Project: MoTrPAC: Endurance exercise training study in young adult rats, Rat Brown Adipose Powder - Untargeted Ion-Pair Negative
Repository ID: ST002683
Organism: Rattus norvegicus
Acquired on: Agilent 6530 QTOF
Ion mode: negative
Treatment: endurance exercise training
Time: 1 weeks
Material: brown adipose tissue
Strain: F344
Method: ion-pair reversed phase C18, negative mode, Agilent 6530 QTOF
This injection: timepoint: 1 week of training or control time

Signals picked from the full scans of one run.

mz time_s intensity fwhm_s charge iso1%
990.724 719 3.2e3 5 - -
511.168 719 2.8e3 6 1 32
387.026 719 2.6e3 5 - -
141.017 720 3.7e3 6 - -
383.984 721 5.6e3 9 1 19
463.014 721 5.4e3 10 1 16
301.981 721 4.7e3 9 - -
143.992 721 4.0e3 12 - -
244.986 721 3.7e3 9 - -
219.978 722 1.1e4 9 1 13
299.006 722 8.4e3 9 - -
381.010 722 8.2e3 9 1 17
374.993 722 7.4e3 7 1 14
222.952 722 7.3e3 10 - -
377.967 722 5.3e3 7 - -
459.970 722 4.8e3 6 - -
456.996 722 4.2e3 6 1 18
465.988 722 3.9e3 9 - -
468.961 722 2.8e3 8 - -
310.904 723 5.9e3 19 - -
644.798 723 3.3e3 13 - -
729.775 723 2.8e3 15 - -
984.707 723 2.6e3 18 - -
474.843 723 2.5e3 11 - -
389.865 723 2.4e3 9 - -
380.941 723 2.4e3 8 - -
559.820 724 3.9e3 10 - -
814.753 724 3.1e3 14 - -
395.882 725 6.6e3 27 - -
432.272 727 6.5e3 8 1 30
565.837 727 5.0e3 28 - -
480.860 727 3.8e3 27 - -
650.815 729 4.5e3 33 - -
899.730 729 2.6e3 16 - -
858.131 731 8.0e3 6 1 30
889.061 732 4.2e3 6 1 32
735.792 733 5.1e3 30 - -
389.240 734 3.9e3 8 1 31
119.036 737 2.7e3 7 - -
430.329 738 3.8e3 6 1 29
905.747 739 3.0e3 33 - -
820.770 740 3.7e3 23 - -
316.921 741 6.0e3 26 - -
571.854 741 5.6e3 27 - -
210.150 742 5.0e3 7 1 16
343.260 742 2.4e3 5 - -
408.056 743 2.7e3 6 - -
1081.718 743 2.5e3 12 - -
990.725 743 2.4e3 21 - -
656.832 744 5.4e3 26 - -
826.786 744 3.4e3 25 - -
996.742 744 2.5e3 18 - -
486.876 745 5.6e3 28 - -
599.262 745 5.3e3 6 1 35
684.240 745 2.7e3 6 - -
231.944 747 3.9e3 30 - -
872.148 747 2.9e3 8 1 54
401.899 748 6.6e3 24 - -
924.127 748 3.7e3 6 - -
850.166 749 9.9e3 8 1 33
414.261 749 9.2e3 6 1 25
464.301 749 4.8e3 5 1 45
1094.081 749 2.4e3 6 - -
405.228 750 2.7e3 6 - -
741.809 751 4.2e3 25 - -
513.019 752 2.7e3 13 - -
487.028 752 2.4e3 9 - -
911.765 753 2.7e3 23 - -
854.194 755 6.2e3 12 1 49
1024.149 755 3.3e3 12 1 33
1109.126 755 2.4e3 12 - -
939.171 756 4.5e3 12 1 48
631.035 756 2.3e3 9 - -
770.220 757 3.3e3 13 - -
625.030 757 2.4e3 17 - -
499.015 758 2.6e3 17 1 45
682.224 759 1.3e4 10 1 38
595.232 759 1.3e4 6 1 32
1047.526 759 1.2e4 6 1 67
1134.519 759 8.2e3 7 1 57
774.465 759 4.9e3 6 1 35
680.211 759 3.4e3 7 - -
678.222 759 2.9e3 6 - -
605.038 759 2.8e3 5 - -
509.030 759 2.4e3 19 - -
596.287 760 1.0e4 6 - -
1156.711 760 8.4e3 5 1 73
1136.533 760 7.5e3 7 1 52
767.201 760 6.9e3 12 1 35
702.400 760 6.8e3 6 1 44
594.272 760 6.2e3 7 - -
1023.529 760 5.8e3 5 1 69
1154.696 760 4.5e3 4 1 68
1132.504 760 4.0e3 6 1 66
1045.511 760 3.0e3 5 1 63
575.265 760 2.5e3 5 - -
597.034 760 2.4e3 17 - -
607.039 760 2.4e3 11 - -
769.217 761 9.7e3 11 - -
454.051 761 3.1e3 5 - -
808.479 761 3.0e3 8 1 44
599.028 761 2.6e3 14 - -
498.290 762 4.5e3 7 1 37
523.267 763 1.0e4 5 1 30
852.178 763 4.5e3 12 1 38
464.301 764 1.2e4 6 1 26
462.286 764 9.2e3 8 1 31
937.157 764 4.2e3 12 1 45
460.271 764 3.4e3 5 - -
1022.133 764 2.7e3 8 - -
545.026 765 4.6e3 56 - -
605.031 765 3.2e3 5 - -
535.019 765 3.0e3 10 - -
519.028 766 2.8e3 14 - -
465.021 766 2.8e3 15 - -
473.019 766 2.7e3 19 - -
573.039 768 2.9e3 19 - -
597.024 768 2.8e3 10 - -
251.129 768 2.8e3 6 - -
329.191 768 2.6e3 4 - -
647.038 770 2.7e3 20 - -
435.011 770 2.5e3 34 - -
864.180 771 1.2e4 7 1 39
886.163 771 4.0e3 6 1 40
405.016 772 2.8e3 22 - -
596.030 772 2.5e3 19 - -
578.246 773 3.6e3 6 - -
483.029 773 3.4e3 8 - -
431.288 773 3.3e3 6 - -
585.032 773 3.3e3 31 - -
679.033 773 2.5e3 14 - -
619.038 774 3.1e3 14 - -
475.021 774 3.1e3 24 - -
479.022 774 2.9e3 37 - -
437.022 774 2.9e3 30 - -
669.045 774 2.7e3 7 - -
763.461 774 2.7e3 7 - -
650.814 774 2.4e3 33 - -
513.025 775 3.9e3 32 - -
687.039 775 3.4e3 10 1 40
503.024 775 3.1e3 21 - -
609.031 776 4.8e3 73 - -
539.028 776 3.4e3 54 1 41
493.024 776 3.4e3 33 - -
400.245 776 2.6e3 4 - -
559.032 777 4.5e3 51 - -
423.011 777 3.5e3 46 - -
511.021 777 3.0e3 8 - -
521.028 777 2.9e3 38 - -
429.011 777 2.4e3 7 - -
749.043 778 2.8e3 17 - -
405.010 778 2.6e3 22 - -
316.921 779 7.0e3 43 - -
495.027 779 3.4e3 36 - -
635.039 779 3.1e3 26 - -
713.041 779 2.4e3 13 - -
663.027 780 4.3e3 19 - -
571.033 780 3.8e3 35 - -
631.023 780 3.7e3 16 - -
739.034 780 2.8e3 18 - -
439.015 780 2.4e3 11 - -
558.329 781 6.3e3 5 1 37
505.015 781 5.8e3 58 - -
553.029 781 3.7e3 35 - -
541.033 781 3.5e3 29 - -
428.277 781 3.2e3 6 - -
938.139 781 2.4e3 4 - -
555.354 781 2.4e3 5 - -
795.040 781 2.4e3 16 - -
469.024 782 4.1e3 42 - -
477.021 782 3.0e3 39 - -
459.017 782 2.8e3 24 - -
627.032 783 5.1e3 38 - -
499.019 783 4.3e3 35 - -
514.284 783 4.0e3 9 - -
575.035 783 3.6e3 27 - -
441.005 783 3.4e3 26 - -
467.014 783 3.2e3 50 1 39
563.023 784 5.2e3 70 - -
465.015 784 4.2e3 43 - -
587.033 784 4.0e3 27 - -
751.047 784 3.3e3 17 - -
701.042 784 3.1e3 24 1 72
461.019 784 2.6e3 41 - -
529.028 785 4.8e3 33 - -
581.252 785 4.6e3 10 1 36
533.029 785 4.5e3 27 - -
473.009 785 4.5e3 45 - -
501.026 785 4.3e3 36 - -
605.037 785 3.9e3 23 1 60
521.019 785 3.5e3 19 - -
115.921 785 3.5e3 14 - -
401.338 785 3.5e3 8 - -
441.010 785 3.3e3 8 - -
667.040 785 3.3e3 32 - -
471.018 785 2.8e3 39 - -
551.027 786 6.1e3 53 - -
143.108 786 5.7e3 4 - -
497.023 786 3.8e3 42 - -
332.182 786 3.8e3 4 - -
447.015 786 3.0e3 46 - -
771.038 786 2.8e3 17 - -
443.017 786 2.5e3 25 - -
565.034 787 5.1e3 25 - -
483.017 787 3.9e3 25 - -
455.016 787 3.8e3 42 - -
777.040 787 3.3e3 24 - -
666.229 787 3.0e3 10 - -
421.008 787 3.0e3 25 - -
449.020 787 2.8e3 29 - -
831.052 787 2.4e3 9 - -
415.014 787 2.3e3 22 - -
251.096 788 7.6e3 5 - -
487.019 788 5.4e3 46 - -
593.030 788 4.9e3 59 - -
385.270 788 4.4e3 6 - -
513.019 788 3.7e3 26 - -
491.013 788 3.6e3 27 - -
503.016 788 3.5e3 27 - -
481.019 788 3.3e3 64 - -
451.008 788 2.8e3 33 - -
757.045 788 2.8e3 26 - -
807.047 788 2.4e3 14 - -
751.205 788 2.4e3 10 - -
591.028 789 4.5e3 11 - -
671.038 789 4.3e3 31 - -
527.024 789 4.2e3 37 - -
509.025 789 3.7e3 26 - -
507.027 789 3.5e3 31 - -
413.002 789 2.9e3 7 - -
582.029 789 2.5e3 25 - -
644.042 789 2.4e3 12 - -
583.266 790 1.3e4 11 1 36
668.244 790 7.7e3 11 1 33
753.221 790 5.8e3 10 1 31
519.024 790 5.5e3 34 - -
549.019 790 4.5e3 56 - -
685.038 790 4.2e3 27 1 40
838.197 790 4.2e3 11 - -
923.175 790 3.6e3 11 1 55
1008.152 790 3.4e3 9 - -
475.017 790 2.9e3 15 - -
433.015 790 2.7e3 48 - -
532.023 790 2.5e3 29 - -
650.037 790 2.4e3 26 - -
1093.130 790 2.4e3 10 - -
613.026 791 6.1e3 43 - -
611.031 791 5.1e3 27 - -
378.153 791 4.6e3 5 - -
653.034 791 4.5e3 66 - -
571.026 791 4.2e3 20 - -
485.012 791 3.4e3 47 - -
457.013 791 3.4e3 27 - -
493.018 791 3.4e3 9 - -
775.035 791 3.0e3 15 - -
445.012 791 3.0e3 25 - -
421.013 791 2.8e3 24 - -
375.178 791 2.8e3 4 - -
427.009 791 2.4e3 25 - -
577.031 792 5.0e3 58 - -
515.023 792 4.4e3 42 1 49
631.031 792 3.8e3 12 - -
511.024 792 3.8e3 43 - -
851.038 792 2.7e3 10 - -
401.005 792 2.7e3 51 - -
826.786 793 7.8e3 41 - -
583.033 793 5.5e3 30 - -
575.025 793 5.1e3 40 - -
507.010 793 3.0e3 35 - -
453.010 794 3.3e3 43 - -
641.035 795 5.2e3 49 - -
439.007 795 3.0e3 25 - -
614.028 795 3.0e3 10 - -
511.303 795 3.0e3 5 - -
479.016 795 2.8e3 16 - -
1038.019 795 2.6e3 36 - -
413.012 795 2.4e3 6 - -
486.876 796 9.8e3 41 - -
401.899 796 8.7e3 41 - -
565.024 796 5.2e3 43 - -
739.032 796 4.6e3 12 - -
535.013 796 4.4e3 27 - -
585.024 796 4.3e3 26 - -
589.029 796 4.2e3 74 - -
459.006 796 2.9e3 37 - -
445.007 796 2.8e3 21 - -
656.047 796 2.4e3 16 - -
615.031 797 6.0e3 40 - -
1081.718 797 5.2e3 38 - -
605.027 797 4.9e3 14 - -
553.024 797 3.7e3 16 - -
831.052 797 3.5e3 23 - -
489.015 797 3.4e3 14 - -
469.012 797 3.3e3 14 - -
506.233 797 3.2e3 5 - -
433.008 797 2.9e3 29 - -
936.236 798 5.9e3 6 1 34
579.026 798 5.5e3 50 1 51
231.943 798 5.3e3 44 - -
661.035 798 5.0e3 38 - -
671.035 798 4.9e3 39 - -
607.030 798 4.6e3 69 - -
521.014 798 4.5e3 20 - -
547.027 798 4.5e3 16 1 45
543.026 798 4.4e3 58 - -
533.024 798 4.4e3 12 1 52
541.021 798 4.0e3 28 - -
495.011 798 3.6e3 25 - -
491.010 798 3.2e3 7 - -
419.004 798 3.0e3 37 - -
596.032 798 2.8e3 57 - -
449.012 798 2.5e3 21 - -
583.267 799 7.2e3 6 - -
537.020 799 6.0e3 53 - -
523.017 799 5.2e3 45 1 35
599.027 799 4.7e3 40 - -
553.019 799 4.2e3 16 - -
503.009 799 4.1e3 21 - -
525.024 799 3.7e3 60 1 37
795.037 799 3.0e3 12 - -
833.048 799 2.7e3 24 - -
838.197 799 2.7e3 5 - -
602.031 799 2.6e3 47 - -
594.031 799 2.6e3 34 - -
712.040 799 2.4e3 9 - -
496.276 800 6.1e3 6 - -
689.037 800 5.1e3 59 - -
557.028 800 4.3e3 54 - -
512.270 800 3.9e3 12 - -
509.015 800 3.7e3 16 - -
823.050 800 3.6e3 49 - -
441.002 800 2.9e3 30 - -
664.038 800 2.9e3 19 - -
550.018 800 2.4e3 49 - -
569.024 800 6.2e3 51 - -
643.032 800 5.6e3 60 - -
573.026 800 4.7e3 25 - -
707.034 800 4.5e3 25 - -
531.021 800 4.3e3 54 - -
769.042 800 4.1e3 52 - -
483.009 800 3.9e3 12 - -
642.039 800 3.2e3 30 - -
471.011 800 3.1e3 23 - -
863.058 800 3.0e3 41 - -
873.053 800 2.9e3 42 - -
855.050 800 2.6e3 31 - -
586.019 800 2.5e3 30 - -
413.002 800 2.4e3 18 - -
583.025 801 5.7e3 25 - -
625.032 801 5.5e3 64 1 49
647.031 801 5.4e3 55 1 54
659.033 801 5.4e3 63 - -
657.035 801 5.2e3 56 - -
561.029 801 5.1e3 53 - -
603.032 801 4.0e3 46 - -
813.048 801 3.9e3 47 - -
781.045 801 3.6e3 27 - -
280.158 801 3.4e3 84 - -
845.047 801 2.9e3 9 - -
608.034 801 2.9e3 44 - -
489.009 801 2.9e3 16 - -
656.043 801 2.8e3 35 - -
578.033 801 2.5e3 24 - -
571.854 802 1.1e4 41 - -
911.764 802 7.4e3 39 - -
996.741 802 6.9e3 39 - -
508.251 802 5.0e3 4 - -
723.038 802 4.8e3 55 - -
635.032 802 4.7e3 39 - -
1166.696 802 4.6e3 39 - -
735.041 802 4.4e3 55 - -
530.233 802 3.3e3 4 - -
702.037 802 3.1e3 23 - -
614.030 802 3.0e3 53 - -
953.045 802 3.0e3 38 - -
640.038 802 2.9e3 53 - -
726.036 802 2.5e3 25 - -
431.000 802 2.4e3 27 - -
564.024 802 2.4e3 50 - -
514.017 802 2.4e3 6 - -
741.809 803 1.0e4 40 - -
656.831 803 1.0e4 40 - -
709.036 803 6.1e3 56 - -
555.020 803 5.9e3 34 1 32
637.026 803 5.4e3 15 - -
741.039 803 5.3e3 57 1 62
621.035 803 4.9e3 56 1 49
719.037 803 4.8e3 60 - -
767.046 803 4.7e3 44 1 52
567.021 803 4.6e3 42 - -
667.035 803 4.6e3 26 - -
803.046 803 4.1e3 45 - -
529.016 803 3.9e3 12 - -
841.047 803 3.4e3 46 1 45
628.034 803 3.3e3 34 - -
620.034 803 3.2e3 31 - -
475.007 803 3.2e3 28 - -
644.032 803 3.0e3 10 - -
694.044 803 2.8e3 22 - -
857.056 803 2.8e3 39 - -
